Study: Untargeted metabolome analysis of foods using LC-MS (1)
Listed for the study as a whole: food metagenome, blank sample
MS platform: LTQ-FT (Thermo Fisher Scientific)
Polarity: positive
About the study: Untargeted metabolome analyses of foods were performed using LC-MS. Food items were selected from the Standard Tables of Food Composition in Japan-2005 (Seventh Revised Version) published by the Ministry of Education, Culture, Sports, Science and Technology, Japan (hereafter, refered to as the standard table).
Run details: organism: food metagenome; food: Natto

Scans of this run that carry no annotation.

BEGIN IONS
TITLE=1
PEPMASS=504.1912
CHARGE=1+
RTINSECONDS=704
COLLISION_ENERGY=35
148.0480 83
226.1328 80
227.2394 101
246.1365 83
254.1576 85
262.2912 408
263.0978 210
271.2721 81
276.1653 285
342.1571 70
355.2615 100
357.3409 125
358.2682 153
359.1869 120
374.3335 111
382.3195 109
391.3974 98
399.3838 130
416.2336 69
460.3661 78
468.4870 92
469.3750 445
470.4092 161
471.2401 74
486.2981 597
487.3106 999
488.2134 145
496.1162 72
END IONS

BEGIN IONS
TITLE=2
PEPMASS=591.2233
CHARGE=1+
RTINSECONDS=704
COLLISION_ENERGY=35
235.0948 145
248.1211 90
249.1940 71
276.1656 80
332.2721 222
369.1807 135
375.7601 89
376.4402 138
387.2054 91
404.2050 68
426.3264 139
458.3727 107
461.2890 112
462.3696 74
471.1449 73
472.4434 89
475.4730 114
476.4244 120
515.4285 135
529.3165 79
546.5712 84
554.3854 117
555.3290 133
569.0372 67
572.3519 827
573.3636 999
574.3605 270
581.7985 137
END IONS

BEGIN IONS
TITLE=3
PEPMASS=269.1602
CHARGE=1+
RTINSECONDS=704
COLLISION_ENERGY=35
110.0386 27
137.9628 11
156.0004 378
166.0591 15
207.1197 38
223.1358 54
234.2299 33
251.1376 999
END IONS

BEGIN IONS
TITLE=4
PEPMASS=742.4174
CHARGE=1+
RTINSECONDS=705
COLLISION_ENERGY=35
254.0952 18
272.2202 121
289.1827 855
321.3583 15
345.2188 24
369.3831 12
386.2851 29
387.0936 13
404.3505 77
441.1238 44
467.2771 23
483.3602 48
484.3533 48
497.4399 21
501.4160 379
568.4684 12
586.3230 27
610.3785 25
635.2303 16
664.3777 14
665.5848 14
682.4952 22
706.4650 27
707.5519 63
708.5705 13
723.9031 46
724.5443 999
725.5488 325
END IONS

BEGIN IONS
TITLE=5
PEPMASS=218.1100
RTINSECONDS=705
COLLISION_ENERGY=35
143.0411 17
147.0404 12
200.0950 999
201.0505 719
END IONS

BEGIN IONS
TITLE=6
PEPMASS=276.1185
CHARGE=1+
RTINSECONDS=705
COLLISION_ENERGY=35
147.0201 11
240.1661 23
258.1416 999
259.0783 715
END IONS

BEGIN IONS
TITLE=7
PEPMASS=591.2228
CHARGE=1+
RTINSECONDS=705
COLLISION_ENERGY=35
332.2003 99
339.2631 50
345.3090 59
357.2800 56
363.1811 62
369.2035 116
374.1895 65
376.0137 127
387.2805 69
426.1711 132
444.2797 141
445.1551 87
458.3536 191
461.4721 89
462.4133 92
472.4699 54
475.4974 139
476.4370 81
486.4008 124
527.3948 91
529.5484 61
554.1896 75
555.2912 189
556.3272 72
572.3684 840
573.3495 999
574.3277 222
582.0569 225
END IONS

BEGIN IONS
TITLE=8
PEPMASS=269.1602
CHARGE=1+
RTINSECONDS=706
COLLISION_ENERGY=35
109.9377 20
137.9677 11
156.0137 374
166.0242 13
207.1112 38
223.2488 42
234.1708 41
251.1671 999
END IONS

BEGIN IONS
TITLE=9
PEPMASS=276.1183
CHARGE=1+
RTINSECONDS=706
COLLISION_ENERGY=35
147.0278 14
240.1661 15
258.1230 999
259.0519 818
END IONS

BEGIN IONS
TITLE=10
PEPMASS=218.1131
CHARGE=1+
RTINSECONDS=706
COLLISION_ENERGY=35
142.9515 14
200.0909 999
201.0586 738
END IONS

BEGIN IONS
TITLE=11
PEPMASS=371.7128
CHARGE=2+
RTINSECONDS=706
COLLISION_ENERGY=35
129.0602 70
197.1777 33
242.1627 185
289.2604 61
314.8000 36
354.2592 17
362.3659 23
363.1928 30
454.3408 31
483.6603 11
501.3271 999
502.4002 104
END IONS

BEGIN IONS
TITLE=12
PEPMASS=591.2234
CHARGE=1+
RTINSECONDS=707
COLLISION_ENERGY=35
231.1861 62
235.1520 89
249.0684 182
276.1443 67
331.1241 75
332.1866 144
338.9858 107
347.4219 63
363.3773 77
375.3438 76
376.2933 98
426.1284 57
444.4079 116
445.4062 121
461.2200 131
471.5491 95
472.4150 60
475.3441 129
476.3579 81
486.3737 358
527.7488 66
538.2831 70
554.3735 192
555.2617 201
556.3394 75
572.3589 720
573.3690 999
574.2725 70
END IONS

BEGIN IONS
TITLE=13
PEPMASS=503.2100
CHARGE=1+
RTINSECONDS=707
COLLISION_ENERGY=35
242.1518 182
244.2141 76
253.1422 139
258.2213 50
261.1967 45
262.1458 352
270.2982 90
286.1987 52
287.2539 79
339.2029 45
356.3391 204
357.2450 364
372.3292 55
373.2982 228
374.4244 166
375.1623 72
390.3373 97
398.3344 109
416.4507 94
457.5203 98
458.3183 70
459.4635 45
466.3700 60
467.3915 160
468.3795 408
484.2957 441
485.3646 999
486.4564 475
END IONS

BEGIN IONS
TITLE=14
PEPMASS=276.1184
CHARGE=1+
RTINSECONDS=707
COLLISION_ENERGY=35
147.0299 11
176.0800 10
201.0120 12
240.1145 17
258.1415 999
259.0404 809
END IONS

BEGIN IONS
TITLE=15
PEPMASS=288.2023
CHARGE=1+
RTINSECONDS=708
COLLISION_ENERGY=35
140.0723 23
156.0818 91
157.0021 92
158.0511 48
175.1257 604
211.2278 12
225.1543 23
228.1569 65
229.1527 152
242.1803 15
246.2669 12
253.2227 144
254.1870 32
270.2076 259
271.1982 999
END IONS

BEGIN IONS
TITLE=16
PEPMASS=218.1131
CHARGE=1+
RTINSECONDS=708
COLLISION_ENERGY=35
142.9180 12
200.0563 999
201.0146 704
END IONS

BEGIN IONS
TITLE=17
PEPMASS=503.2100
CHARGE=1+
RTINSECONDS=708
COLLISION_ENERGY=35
226.0873 80
242.1177 129
244.1760 94
253.2730 39
262.1145 242
270.2838 99
286.2604 49
287.2855 62
338.3896 51
339.3287 56
355.3230 81
356.3411 186
357.2937 268
371.3324 39
373.1274 83
374.2468 151
375.3029 76
390.3300 72
398.3197 51
416.3790 45
457.3163 46
458.3880 58
467.3778 68
468.3540 300
484.3191 316
485.3554 999
486.4086 449
493.9334 72
END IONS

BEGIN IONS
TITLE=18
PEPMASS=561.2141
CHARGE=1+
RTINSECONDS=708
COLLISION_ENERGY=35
204.9715 102
218.9886 440
249.1785 25
260.3032 24
285.1183 26
303.1781 43
304.2552 116
305.2200 24
332.1705 50
339.3613 24
344.2445 22
368.2076 24
382.7087 36
396.1845 61
397.2952 35
414.3052 116
415.3662 50
431.3666 131
432.3112 36
445.8397 26
474.4806 39
475.4782 28
524.3403 28
525.2748 104
526.2920 72
542.3688 999
543.4178 573
544.3918 46
END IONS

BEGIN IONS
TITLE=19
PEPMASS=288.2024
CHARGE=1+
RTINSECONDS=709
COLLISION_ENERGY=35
115.1553 13
140.0722 39
156.1085 93
157.0137 92
158.1411 80
175.0324 671
183.1353 16
211.2319 11
225.2727 20
228.1167 74
229.2189 162
242.2988 27
253.1163 177
254.2126 27
270.2677 355
271.2034 999
278.8531 32
END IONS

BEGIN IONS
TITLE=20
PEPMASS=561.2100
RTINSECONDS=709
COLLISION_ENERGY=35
185.0889 35
205.2332 115
219.1326 672
240.2326 33
285.0584 34
303.0743 30
304.2686 98
315.2329 70
332.2859 50
339.3679 32
351.2335 37
357.3439 54
396.2656 149
397.2813 38
414.2629 225
415.3564 54
431.3883 110
432.3589 46
445.5199 35
474.5082 64
475.4962 38
517.4155 29
524.4666 66
525.3189 140
526.5010 34
542.3829 999
543.3831 700
544.3851 84
END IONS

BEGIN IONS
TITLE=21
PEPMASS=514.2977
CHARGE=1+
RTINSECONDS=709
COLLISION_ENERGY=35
173.0168 30
196.9181 42
208.1904 69
209.1968 38
214.0450 223
226.1663 251
243.0234 125
251.2366 26
252.1379 34
253.2625 33
297.1749 20
301.2881 342
307.3406 194
324.2474 999
325.2642 637
342.2006 942
381.3367 46
382.2561 33
409.0874 28
415.4743 21
426.3709 53
439.4673 97
470.3405 22
479.3398 146
496.2968 363
497.3539 755
500.2811 17
505.4365 24
END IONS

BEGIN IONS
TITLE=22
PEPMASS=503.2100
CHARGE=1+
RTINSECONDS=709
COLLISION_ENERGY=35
242.1161 123
244.2016 77
253.2509 60
258.1381 56
262.1456 182
270.1943 76
275.2386 65
286.2079 65
287.3071 59
338.3484 43
339.2446 76
355.3827 112
356.3829 250
357.2542 334
373.2851 100
374.3443 169
375.2421 68
385.6728 61
390.1414 49
398.3113 44
457.4104 49
458.3497 47
467.3505 132
468.3346 270
484.3784 385
485.3717 999
486.4149 455
493.9623 83
END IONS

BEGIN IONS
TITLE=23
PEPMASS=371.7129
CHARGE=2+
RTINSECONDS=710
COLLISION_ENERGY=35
129.0207 69
197.1921 39
226.0924 10
242.1827 194
243.2494 14
289.2727 71
314.8802 44
353.2430 15
354.2882 17
355.3143 10
362.6544 28
363.4887 12
454.3985 33
501.3213 999
502.4140 101
END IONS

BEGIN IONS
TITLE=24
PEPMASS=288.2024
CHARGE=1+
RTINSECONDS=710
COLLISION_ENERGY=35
111.9407 16
115.0065 11
116.1123 11
139.9735 42
156.0133 100
157.0167 106
157.9904 54
175.0529 655
182.9593 16
225.1512 20
228.1785 77
229.2139 153
242.1878 32
253.2158 154
254.3110 23
270.2603 270
271.2077 999
278.9089 17
END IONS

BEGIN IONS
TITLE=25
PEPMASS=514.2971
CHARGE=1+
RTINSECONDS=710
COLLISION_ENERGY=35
173.0479 66
197.1023 55
208.0508 98
214.0202 254
226.1752 187
243.1851 89
251.2519 79
252.2195 47
253.0798 23
297.0980 22
301.2549 468
307.2767 134
324.2310 819
325.1998 514
342.2313 999
371.8785 30
380.2525 27
381.3240 69
382.2533 51
385.2468 26
415.3030 57
439.4550 122
478.3893 73
479.3655 163
495.3476 94
496.4664 377
497.3796 703
505.3994 39
END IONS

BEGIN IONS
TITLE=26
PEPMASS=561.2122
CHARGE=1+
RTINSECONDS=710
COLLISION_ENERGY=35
203.9246 39
205.1365 79
219.1086 999
258.1957 42
260.2616 38
285.1535 38
297.2520 36
304.1750 139
333.3435 35
339.2743 66
345.2330 33
357.3853 68
379.2785 36
396.2141 100
397.3510 63
414.3103 122
415.3514 67
431.2961 144
432.3534 114
474.3144 124
475.4257 67
524.6499 66
525.3279 211
526.4235 82
542.4048 999
543.3408 754
544.3216 135
551.7620 41
END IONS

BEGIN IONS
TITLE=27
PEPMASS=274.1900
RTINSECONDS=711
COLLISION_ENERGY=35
112.0153 11
140.0762 35
142.1024 60
156.9921 106
158.0614 50
169.0803 14
175.0597 507
197.2383 10
211.1919 14
214.1655 56
215.1063 169
228.1564 22
239.1452 104
240.1965 20
243.1052 13
244.1448 11
256.1645 176
257.2483 999
265.0883 42
END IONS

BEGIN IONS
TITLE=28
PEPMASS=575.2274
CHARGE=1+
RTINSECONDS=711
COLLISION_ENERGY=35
219.0340 408
232.1488 27
258.1552 29
288.2523 72
331.2351 49
357.2094 31
396.8012 41
404.1315 35
411.1263 36
412.2302 37
428.3149 71
429.2955 200
458.5079 27
459.4878 61
460.3978 35
468.5106 30
483.1664 39
512.5219 45
530.5985 32
531.4798 27
538.3763 38
539.4249 108
540.3803 75
556.3824 497
557.3424 999
558.3677 230
565.7268 131
566.7407 32
END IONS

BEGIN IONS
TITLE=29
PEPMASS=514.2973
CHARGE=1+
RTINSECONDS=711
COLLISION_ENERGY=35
173.0604 22
197.1259 16
208.1100 59
209.0666 18
214.0982 228
226.1727 215
243.2325 84
252.2285 62
283.2644 17
297.0956 28
301.2400 352
307.1664 198
324.2631 999
325.1963 571
341.6744 71
342.2961 709
380.2776 46
381.3003 92
382.3349 44
415.1722 15
426.1151 16
439.3720 75
470.3771 17
478.3822 42
479.4494 157
495.3419 100
496.3424 281
497.3373 584
END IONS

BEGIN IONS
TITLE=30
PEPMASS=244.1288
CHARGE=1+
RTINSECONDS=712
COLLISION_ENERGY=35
129.0159 13
130.0616 112
146.9807 999
198.0614 29
199.0765 11
200.1778 10
226.1982 117
227.0814 917
END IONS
